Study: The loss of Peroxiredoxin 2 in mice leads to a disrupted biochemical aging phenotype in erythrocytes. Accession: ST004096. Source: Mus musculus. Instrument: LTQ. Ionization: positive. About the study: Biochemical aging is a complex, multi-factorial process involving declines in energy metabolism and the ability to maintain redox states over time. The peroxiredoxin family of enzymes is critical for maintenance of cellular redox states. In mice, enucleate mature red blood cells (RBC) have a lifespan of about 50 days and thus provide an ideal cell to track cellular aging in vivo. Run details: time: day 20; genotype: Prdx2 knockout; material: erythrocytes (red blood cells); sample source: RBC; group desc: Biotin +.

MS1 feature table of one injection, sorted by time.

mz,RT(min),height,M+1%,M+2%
468.2,6.28,2.0e4,-,-
248.1,6.28,1.9e4,-,-
696.2,6.28,1.7e4,-,-
379.4,6.28,1.5e4,-,-
712.1,6.28,1.5e4,-,-
723.2,6.28,9.8e3,-,-
234.1,6.28,6.7e4,-,-
329.9,6.28,5.3e4,-,-
809.5,6.28,3.2e4,-,-
838.0,6.28,2.3e4,-,-
342.5,6.28,2.0e4,-,-
430.4,6.28,2.0e4,-,-
618.9,6.28,1.9e4,-,-
608.0,6.28,1.7e4,-,-
885.7,6.28,1.1e4,-,-
385.3,6.29,3.0e4,-,-
904.0,6.29,3.0e4,-,-
532.9,6.29,1.0e4,-,-
810.2,6.29,7.3e4,-,-
318.9,6.29,3.1e4,-,-
546.3,6.29,3.0e4,-,-
319.9,6.29,2.8e4,-,-
244.1,6.29,2.7e4,-,-
784.2,6.29,2.4e4,-,-
518.2,6.29,1.8e4,-,-
253.2,6.29,1.6e4,-,-
529.9,6.29,1.4e4,-,-
365.3,6.29,1.3e4,-,-
130.2,6.30,4.7e4,-,-
218.1,6.30,3.5e4,-,-
332.9,6.30,2.3e4,-,-
458.0,6.30,9.7e3,-,-
317.9,6.31,2.9e4,-,-
230.1,6.31,2.5e4,-,-
228.1,6.31,2.4e4,-,-
275.1,6.31,1.7e4,-,-
104.2,6.31,7.1e4,-,-
246.0,6.31,6.8e4,-,-
229.1,6.31,6.4e4,-,-
192.0,6.31,3.7e4,-,-
288.1,6.31,2.4e4,-,-
254.0,6.31,2.4e4,-,-
375.3,6.31,2.4e4,-,-
132.2,6.31,2.2e4,-,-
340.4,6.31,2.2e4,-,-
368.5,6.31,1.7e4,-,-
346.2,6.31,1.1e4,-,-
538.1,6.31,9.6e3,-,-
245.2,6.32,3.8e4,-,-
188.0,6.32,3.6e4,-,-
100.2,6.32,3.6e4,-,-
257.0,6.32,3.0e4,-,-
190.1,6.32,2.8e4,-,-
271.1,6.32,2.7e4,-,-
274.1,6.32,2.7e4,-,-
247.1,6.32,2.7e4,-,-
309.9,6.32,2.6e4,-,-
231.0,6.32,2.6e4,-,-
281.1,6.32,2.4e4,-,-
372.6,6.32,2.1e4,-,-
343.0,6.32,1.6e4,-,-
404.3,6.32,1.4e4,-,-
279.1,6.33,7.6e4,-,-
202.0,6.33,7.0e4,-,-
224.0,6.33,6.2e4,-,-
469.0,6.33,1.6e4,-,-
483.6,6.33,1.6e4,40,-
388.1,6.33,1.3e4,-,-
297.1,6.33,3.2e4,-,-
353.0,6.33,1.2e4,-,-
412.9,6.34,3.2e4,35,-
315.0,6.34,1.8e4,-,-
317.0,6.34,1.7e4,-,-
525.2,6.34,1.1e4,-,-
421.1,6.34,9.6e3,-,-
409.9,6.35,5.1e4,-,-
363.7,6.35,3.3e4,38,-
256.1,6.35,3.0e4,-,-
299.0,6.35,2.8e4,-,-
284.1,6.35,2.5e4,-,-
340.0,6.35,2.2e4,-,-
361.5,6.35,1.3e4,-,-
366.4,6.35,1.1e4,-,-
114.2,6.35,5.8e4,-,-
193.1,6.35,4.5e4,-,-
285.1,6.35,2.8e4,-,-
342.0,6.35,1.8e4,-,-
393.2,6.35,1.6e4,-,-
406.4,6.35,1.1e4,-,-
362.0,6.35,1.0e4,-,-
171.2,6.36,6.3e4,-,-
807.2,6.36,1.9e4,-,-
352.3,6.36,1.2e4,-,-
463.7,6.36,1.0e4,-,-
255.1,6.37,2.7e4,-,-
243.1,6.37,2.2e4,-,-
237.1,6.37,2.1e4,-,-
439.9,6.37,1.6e4,-,-
356.4,6.37,1.0e4,-,-
526.2,6.37,5.1e4,-,-
